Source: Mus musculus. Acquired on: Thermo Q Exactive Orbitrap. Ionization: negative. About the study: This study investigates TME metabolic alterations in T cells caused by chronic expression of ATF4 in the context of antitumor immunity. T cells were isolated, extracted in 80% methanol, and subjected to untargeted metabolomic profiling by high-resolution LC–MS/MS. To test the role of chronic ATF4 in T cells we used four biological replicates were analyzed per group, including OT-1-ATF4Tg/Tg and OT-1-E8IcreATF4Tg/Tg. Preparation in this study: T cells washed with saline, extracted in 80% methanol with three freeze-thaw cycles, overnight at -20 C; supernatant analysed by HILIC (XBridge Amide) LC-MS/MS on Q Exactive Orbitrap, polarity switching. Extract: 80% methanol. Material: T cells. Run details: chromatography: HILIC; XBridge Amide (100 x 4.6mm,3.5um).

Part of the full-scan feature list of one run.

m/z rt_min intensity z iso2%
212.9792 2.28 1.8e4 - -
198.0537 2.28 1.7e4 - -
134.8946 2.31 3.0e5 - -
130.0511 2.31 2.6e5 - -
156.9870 2.31 6.0e4 - -
132.9542 2.31 2.9e4 - -
217.1193 2.31 2.4e4 - -
123.9021 2.31 2.4e4 - -
180.0181 2.31 1.9e4 - -
182.8346 2.31 1.9e4 - -
159.9923 2.31 1.8e4 - -
132.9001 2.31 1.7e4 - -
132.8678 2.31 1.7e4 - -
161.0568 2.31 1.7e4 - -
267.0903 2.34 3.7e4 - -
194.9058 2.34 2.3e4 - -
265.0747 2.36 4.8e4 - -
160.9115 2.36 4.2e4 - -
76.0123 2.36 2.4e4 - -
241.0302 2.36 2.2e4 - -
139.9756 2.36 2.0e4 - -
101.0355 2.39 2.2e5 - -
130.9571 2.39 7.9e4 - -
243.0807 2.39 3.7e4 - -
138.0300 2.39 2.5e4 - -
184.8316 2.39 2.3e4 - -
209.0931 2.39 1.9e4 - -
78.0350 2.42 2.2e4 - -
119.0404 2.45 3.3e4 - -
168.8363 2.45 2.8e4 - -
230.9232 2.45 1.8e4 - -
202.0262 2.48 1.9e4 - -
75.0282 2.48 1.7e4 - -
130.0705 2.51 5.0e4 - -
89.0151 2.51 4.9e4 - -
169.9916 2.51 2.4e4 - -
145.0619 2.51 1.9e4 - -
176.9810 2.51 1.9e4 - -
147.0202 2.51 1.7e4 - -
89.0025 2.54 7.1e4 - -
203.0229 2.54 2.6e4 - -
141.0124 2.54 2.1e4 - -
119.0307 2.57 4.1e4 - -
156.9841 2.57 3.0e4 - -
173.0932 2.57 1.8e4 - -
127.0013 2.60 5.0e4 - -
94.9807 2.60 2.1e4 - -
130.0833 2.63 1.8e5 - -
130.0923 2.63 1.6e5 - -
96.9697 2.63 1.3e5 - -
116.0683 2.63 6.6e4 - -
119.0394 2.63 3.8e4 - -
449.1354 2.63 3.4e4 - -
163.0806 2.63 2.1e4 - -
239.0673 2.65 7.8e4 - -
244.9079 2.65 5.4e4 - -
98.9668 2.65 4.4e4 - -
246.9052 2.65 4.4e4 - -
130.0511 2.68 3.0e5 - -
421.2267 2.68 1.4e5 - -
222.0982 2.68 8.9e4 - -
130.1041 2.68 4.3e4 - -
381.2473 2.71 2.1e5 - -
89.0277 2.71 1.4e5 - -
89.0273 2.71 1.3e5 - -
337.2056 2.71 1.2e5 - -
535.2824 2.71 9.3e4 - -
98.9490 2.71 8.4e4 - -
465.3046 2.71 6.0e4 - -
199.1339 2.71 2.7e4 - -
367.2317 2.74 4.6e5 1 -
279.1637 2.74 3.7e5 - -
437.1770 2.74 2.6e5 - -
407.1875 2.74 1.5e5 - -
88.9361 2.74 1.3e5 - -
421.2034 2.74 1.2e5 - -
323.1900 2.74 9.7e4 - -
332.1742 2.77 4.4e5 2 -
679.4116 2.77 3.8e5 - -
423.1614 2.77 3.6e5 1 -
353.2010 2.77 3.6e5 - -
325.8003 2.77 2.9e5 - -
387.1853 2.77 1.7e5 - -
130.2430 2.77 1.6e5 - -
89.1127 2.77 1.6e5 - -
177.0405 2.77 1.5e5 - -
84.8021 2.77 1.2e5 - -
226.1198 2.77 9.7e4 - -
399.1171 2.77 7.9e4 - -
149.0247 2.77 6.9e4 - -
403.1950 2.80 3.7e5 - -
77.7940 2.80 2.6e5 - -
81.2980 2.80 2.5e5 - -
397.2265 2.80 2.1e5 - -
373.1697 2.80 1.9e5 - -
197.0265 2.80 1.7e5 - -
79.9567 2.80 1.6e5 - -
393.1721 2.80 1.6e5 - -
689.3357 2.80 1.4e5 - -
389.1795 2.80 1.2e5 - -
147.0452 2.80 1.0e5 - -
184.0728 2.80 8.9e4 - -
164.0354 2.80 8.3e4 - -
207.0887 2.80 7.5e4 - -
225.1244 2.80 7.1e4 - -
665.3591 2.80 6.8e4 - -
130.1265 2.80 6.7e4 - -
150.0560 2.80 6.6e4 - -
315.2541 2.80 6.5e4 - -
196.0730 2.80 5.6e4 - -
333.1722 2.80 5.0e4 - -
157.0983 2.80 5.0e4 - -
77.0156 2.80 4.8e4 - -
130.1043 2.80 4.6e4 - -
311.7453 2.82 4.5e5 - -
281.0593 2.82 4.1e5 2 -
409.1458 2.82 3.6e5 1 -
131.0843 2.82 1.5e5 - -
462.0678 2.82 1.4e5 - -
132.0915 2.82 1.3e5 - -
129.9309 2.82 1.2e5 - -
208.0826 2.82 1.1e5 - -
74.2900 2.82 1.1e5 - -
130.0471 2.82 8.4e4 - -
129.0528 2.82 8.3e4 - -
88.9372 2.82 7.2e4 - -
129.9330 2.82 7.2e4 - -
301.1296 2.82 6.5e4 - -
159.1027 2.82 6.3e4 - -
212.1044 2.82 6.2e4 - -
195.0773 2.82 5.5e4 - -
99.0087 2.82 5.2e4 - -
255.8221 2.82 4.8e4 - -
160.8420 2.82 4.6e4 - -
595.3143 2.85 3.3e5 - -
395.1304 2.85 1.8e5 - -
379.1564 2.85 8.7e4 - -
335.1688 2.85 8.3e4 - -
243.0986 2.85 7.0e4 - -
149.0649 2.85 7.0e4 - -
173.1183 2.85 3.9e4 - -
250.1448 2.88 4.6e5 - -
210.0885 2.88 2.1e5 - -
321.1531 2.88 1.2e5 - -
279.1273 2.88 6.3e4 - -
130.0708 2.88 4.9e4 - -
181.0718 2.88 4.9e4 - -
112.0516 2.88 4.9e4 - -
385.1012 2.88 4.4e4 - -
112.0234 2.88 4.4e4 - -
193.0719 2.88 4.2e4 - -
307.1583 2.91 2.6e5 - -
283.1192 2.91 1.5e5 - -
307.1375 2.91 1.2e5 - -
257.8192 2.91 4.6e4 - -
229.1555 2.91 4.2e4 - -
131.0931 2.91 3.9e4 - -
183.0048 2.94 3.4e5 - -
276.1113 2.94 3.1e5 2 -
281.1217 2.94 2.4e5 - -
553.2292 2.94 1.1e5 - -
153.0194 2.94 9.2e4 - -
116.0675 2.94 4.8e4 - -
142.9752 2.94 3.9e4 - -
255.1060 2.97 3.4e5 - -
182.0096 2.97 1.6e5 - -
711.3102 2.97 1.2e5 - -
273.1345 2.97 7.9e4 - -
269.1035 2.97 6.1e4 - -
223.0285 2.97 5.9e4 - -
173.0043 2.97 4.3e4 - -
341.1795 2.97 3.9e4 - -
192.0665 2.97 3.8e4 - -
140.0354 3.00 1.3e5 - -
524.2760 3.00 1.3e5 - -
270.0255 3.00 9.0e4 - -
327.1646 3.00 4.2e4 - -
313.0786 3.02 3.7e5 1 -
380.1831 3.02 3.1e5 - -
508.2813 3.02 2.5e5 - -
343.1704 3.02 1.9e5 - -
205.1598 3.02 1.6e5 - -
236.0962 3.02 1.5e5 - -
543.2956 3.02 1.1e5 - -
367.3585 3.02 6.1e4 - -
187.0015 3.02 5.9e4 - -
141.0670 3.02 5.1e4 - -
171.0276 3.02 4.9e4 - -
238.9940 3.02 4.2e4 - -
390.2401 3.05 3.7e5 - -
320.1620 3.05 3.7e5 - -
325.3114 3.05 2.8e5 - -
433.2284 3.05 2.2e5 - -
233.1548 3.05 2.2e5 - -
339.3272 3.05 2.0e5 - -
596.5267 3.05 2.0e5 1 -
686.4252 3.05 1.6e5 1 -
416.0226 3.05 1.5e5 - -
89.0217 3.05 1.4e5 - -
404.1509 3.05 8.5e4 - -
193.0870 3.05 8.2e4 - -
120.0666 3.05 5.7e4 - -
181.0620 3.05 4.8e4 - -
146.0460 3.05 3.4e4 - -
344.2446 3.08 3.9e5 - -
421.2448 3.08 3.6e5 - -
297.2801 3.08 3.1e5 - -
311.2956 3.08 2.4e5 - -
194.0824 3.08 2.3e5 - -
700.4410 3.08 2.0e5 1 -
505.3390 3.08 1.6e5 - -
249.1532 3.08 1.4e5 - -
426.3415 3.08 1.1e5 - -
437.2412 3.08 9.9e4 - -
108.5685 3.08 7.9e4 - -
672.4076 3.08 7.9e4 - -
574.4792 3.08 7.8e4 - -
130.1273 3.08 7.7e4 - -
491.3239 3.08 7.6e4 - -
171.0776 3.08 7.0e4 - -
221.1548 3.08 5.9e4 - -
89.0342 3.08 3.3e4 - -
303.2330 3.11 3.2e5 - -
61.9882 3.11 3.2e5 - -
255.0879 3.11 2.6e5 2 -
381.2418 3.11 2.4e5 - -
572.4827 3.11 2.2e5 - -
326.2702 3.11 2.2e5 - -
656.5034 3.11 2.1e5 - -
316.2130 3.11 2.1e5 - -
299.2593 3.11 2.1e5 - -
319.2413 3.11 2.1e5 - -
341.2701 3.11 1.9e5 - -
145.0982 3.11 1.5e5 - -
389.2917 3.11 1.2e5 - -
365.2681 3.11 1.1e5 - -
339.2907 3.11 1.1e5 - -
260.1120 3.11 8.0e4 - -
225.1497 3.11 7.8e4 - -
224.1041 3.11 7.3e4 - -
195.1392 3.11 7.1e4 - -
262.0956 3.11 7.0e4 - -
324.2549 3.11 6.6e4 - -
121.0390 3.11 6.5e4 - -
174.0562 3.11 5.4e4 - -
154.0511 3.11 4.0e4 - -
255.6608 3.13 3.3e5 - -
134.8947 3.13 2.6e5 - -
249.0774 3.13 2.5e5 2 -
291.2097 3.13 2.2e5 - -
191.1078 3.13 2.1e5 - -
197.8080 3.13 1.8e5 - -
195.0776 3.13 1.7e5 - -
281.1508 3.13 1.6e5 - -
130.2430 3.13 1.4e5 - -
301.2176 3.13 1.3e5 - -
240.0588 3.13 1.2e5 - -
326.1108 3.13 9.7e4 - -
177.0921 3.13 9.7e4 - -
198.0885 3.13 9.0e4 - -
179.0714 3.13 8.9e4 - -
124.0023 3.13 6.8e4 - -
119.0171 3.13 6.7e4 - -
169.0619 3.13 5.7e4 - -
130.0786 3.13 4.8e4 - -
62.0213 3.13 4.8e4 - -
179.0562 3.13 4.0e4 - -
337.2361 3.16 3.1e5 - -
370.2787 3.16 3.1e5 - -
211.0877 3.16 3.0e5 - -
255.2440 3.16 3.0e5 - -
259.1086 3.16 2.6e5 - -
301.2387 3.16 2.4e5 - -
351.2210 3.16 2.3e5 - -
255.1240 3.16 2.0e5 - -
233.1043 3.16 2.0e5 - -
333.2073 3.16 1.9e5 - -
163.0765 3.16 1.7e5 - -
63.8096 3.16 1.7e5 - -
269.1312 3.16 1.6e5 - -
171.1028 3.16 1.6e5 - -
166.0510 3.16 1.0e5 - -
136.8917 3.16 9.6e4 - -
358.2239 3.16 8.2e4 - -
199.1340 3.16 6.5e4 - -
60.0199 3.16 6.1e4 - -
311.2592 3.16 5.7e4 - -
228.1243 3.16 5.5e4 - -
126.0197 3.16 4.4e4 - -
179.0828 3.16 4.0e4 - -
227.0828 3.16 3.6e4 - -
160.8969 3.19 4.4e5 - -
162.8940 3.19 4.3e5 - -
68.9958 3.19 4.0e5 - -
641.4077 3.19 3.2e5 - -
162.0772 3.19 3.1e5 - -
299.2017 3.19 2.1e5 - -
120.9012 3.19 2.0e5 - -
248.9603 3.19 1.8e5 - -
271.2278 3.19 1.6e5 - -
210.9627 3.19 1.3e5 - -
313.2385 3.19 1.3e5 - -
164.8911 3.19 1.3e5 - -
536.1483 3.19 1.2e5 - -
194.9887 3.19 1.2e5 - -
251.2017 3.19 1.2e5 - -
283.2026 3.19 1.1e5 - -
223.1339 3.19 9.3e4 - -
220.0831 3.19 9.3e4 - -
110.8989 3.19 7.5e4 - -
207.1389 3.19 6.4e4 - -
162.0561 3.19 5.2e4 - -
87.0454 3.19 4.7e4 - -
154.0874 3.19 4.4e4 - -
183.1027 3.19 4.2e4 - -
421.1558 3.22 4.2e5 - -
499.1725 3.22 3.0e5 - -
346.1775 3.22 2.9e5 - -
152.0354 3.22 2.7e5 - -
287.2229 3.22 2.7e5 - -
371.0598 3.22 2.4e5 - -
281.0594 3.22 1.9e5 - -
195.8109 3.22 1.8e5 - -
130.0823 3.22 1.6e5 - -
423.1525 3.22 1.5e5 - -
197.1547 3.22 1.5e5 - -
342.2476 3.22 1.4e5 - -
431.1717 3.22 1.2e5 - -
108.9019 3.22 9.6e4 - -
143.0503 3.22 8.7e4 - -
299.2228 3.22 7.6e4 - -
333.2202 3.22 6.6e4 - -
319.2282 3.22 6.4e4 - -
190.0722 3.22 5.8e4 - -
319.1306 3.22 4.6e4 - -
285.2072 3.22 4.6e4 - -
234.0644 3.24 1.9e5 - -
235.1703 3.24 1.6e5 - -
198.0328 3.24 1.4e5 - -
328.2320 3.24 1.1e5 - -
277.1446 3.24 9.9e4 - -
165.9790 3.24 9.8e4 - -
199.8051 3.24 9.8e4 - -
247.0722 3.24 9.4e4 - -
360.2395 3.24 7.3e4 - -
163.0402 3.24 6.6e4 - -
627.5233 3.24 4.0e4 - -
115.0594 3.24 3.8e4 - -
146.0460 3.24 2.8e4 - -
149.0608 3.27 2.3e5 - -
372.2295 3.27 2.0e5 - -
283.2281 3.27 1.6e5 - -
192.0667 3.27 1.2e5 - -
305.1757 3.27 1.1e5 - -
239.0923 3.27 8.4e4 - -
165.0194 3.27 7.5e4 - -
295.2281 3.27 5.9e4 - -
183.1391 3.27 4.8e4 - -
169.0871 3.30 1.9e5 - -
225.0620 3.30 1.7e5 - -
459.1663 3.30 1.4e5 - -
273.1342 3.30 1.1e5 - -
202.0874 3.30 1.1e5 - -
133.9917 3.30 9.4e4 - -
211.1703 3.30 7.0e4 - -
315.1449 3.30 5.6e4 - -
287.1501 3.30 4.8e4 - -
130.0954 3.30 4.6e4 - -
127.0014 3.30 4.4e4 - -
177.0558 3.30 3.7e4 - -
110.0359 3.30 3.3e4 - -
249.1495 3.33 2.7e5 - -
311.0919 3.33 2.5e5 - -
233.1546 3.33 1.6e5 - -
437.1377 3.33 1.6e5 - -
255.1968 3.33 1.5e5 - -
184.0171 3.33 1.5e5 - -
483.1519 3.33 1.4e5 - -
252.0433 3.33 1.3e5 - -
362.1723 3.33 1.3e5 - -
444.1663 3.33 1.1e5 - -
305.1888 3.33 9.8e4 - -
139.0072 3.33 8.4e4 - -
257.1393 3.33 8.0e4 - -
378.1673 3.33 6.2e4 - -
238.9939 3.33 5.8e4 - -
335.2360 3.33 5.1e4 - -
283.1188 3.33 4.9e4 - -
123.9021 3.33 4.2e4 - -
301.1292 3.33 3.9e4 - -
254.9678 3.33 3.7e4 - -
158.9119 3.33 3.3e4 - -
185.0279 3.36 4.3e5 1 -
151.0401 3.36 3.2e5 - -
318.1461 3.36 2.7e5 - -
116.9725 3.36 1.2e5 - -
313.1293 3.36 4.8e4 - -
297.1349 3.36 3.7e4 - -
563.2504 3.36 3.1e4 - -
170.0015 3.39 4.0e5 - -
